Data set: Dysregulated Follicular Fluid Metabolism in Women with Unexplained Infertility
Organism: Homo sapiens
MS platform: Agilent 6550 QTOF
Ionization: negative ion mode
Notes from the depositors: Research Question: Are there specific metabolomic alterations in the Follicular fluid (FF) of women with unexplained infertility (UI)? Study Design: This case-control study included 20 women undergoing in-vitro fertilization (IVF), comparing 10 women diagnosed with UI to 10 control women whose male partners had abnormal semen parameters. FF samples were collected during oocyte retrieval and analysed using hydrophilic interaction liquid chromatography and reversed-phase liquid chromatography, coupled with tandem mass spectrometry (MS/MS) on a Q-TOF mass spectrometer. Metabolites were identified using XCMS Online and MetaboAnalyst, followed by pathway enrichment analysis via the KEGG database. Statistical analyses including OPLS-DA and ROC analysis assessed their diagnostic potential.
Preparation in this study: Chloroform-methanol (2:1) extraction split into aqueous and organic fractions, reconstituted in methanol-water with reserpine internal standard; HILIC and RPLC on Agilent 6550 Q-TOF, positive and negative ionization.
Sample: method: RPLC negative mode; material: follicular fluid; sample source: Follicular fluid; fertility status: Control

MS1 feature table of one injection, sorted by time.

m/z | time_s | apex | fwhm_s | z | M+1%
218.9877 | 990 | 7.8e3 | 246 | - | -
292.9856 | 990 | 6.8e3 | 96 | - | -
230.9867 | 990 | 6.8e3 | 89 | - | -
356.9932 | 990 | 6.3e3 | 292 | - | -
282.9855 | 990 | 6.0e3 | 185 | - | -
322.9934 | 990 | 5.9e3 | 50 | - | -
324.9919 | 990 | 5.9e3 | 267 | - | -
316.9882 | 990 | 5.8e3 | 278 | - | -
220.9836 | 990 | 5.8e3 | 262 | - | -
268.9893 | 990 | 5.7e3 | 96 | - | -
170.9859 | 990 | 5.7e3 | 271 | - | -
360.9937 | 990 | 5.3e3 | 263 | - | -
318.9920 | 990 | 5.2e3 | 291 | - | -
232.9849 | 990 | 5.0e3 | 64 | - | -
196.9839 | 990 | 5.0e3 | 192 | - | -
342.9904 | 990 | 4.9e3 | 301 | - | -
326.9930 | 990 | 4.8e3 | 219 | - | -
306.9926 | 990 | 4.8e3 | 302 | - | -
386.9954 | 990 | 4.7e3 | 300 | - | -
240.9897 | 990 | 4.7e3 | 251 | - | -
244.9827 | 990 | 4.6e3 | 23 | - | -
332.9906 | 990 | 4.6e3 | 53 | - | -
250.9942 | 990 | 4.4e3 | 269 | - | -
338.9947 | 990 | 4.3e3 | 68 | - | -
501.0006 | 990 | 4.2e3 | 298 | - | -
224.9942 | 990 | 4.2e3 | 262 | - | -
519.0015 | 990 | 4.2e3 | 307 | - | -
366.9907 | 990 | 4.1e3 | 36 | - | -
294.9896 | 990 | 4.1e3 | 63 | - | -
252.9905 | 990 | 4.0e3 | 299 | - | -
258.9912 | 990 | 3.8e3 | 20 | - | -
477.0000 | 990 | 3.8e3 | 113 | - | -
486.9984 | 990 | 3.7e3 | 13 | - | -
226.9933 | 990 | 3.7e3 | 274 | - | -
337.2009 | 990 | 3.5e3 | 17 | - | -
142.9910 | 990 | 3.4e3 | 258 | - | -
168.9898 | 990 | 3.3e3 | 210 | - | -
208.9829 | 990 | 3.2e3 | 87 | - | -
244.9992 | 990 | 3.1e3 | 23 | - | -
325.1807 | 994 | 3.4e4 | 14 | 1 | 22
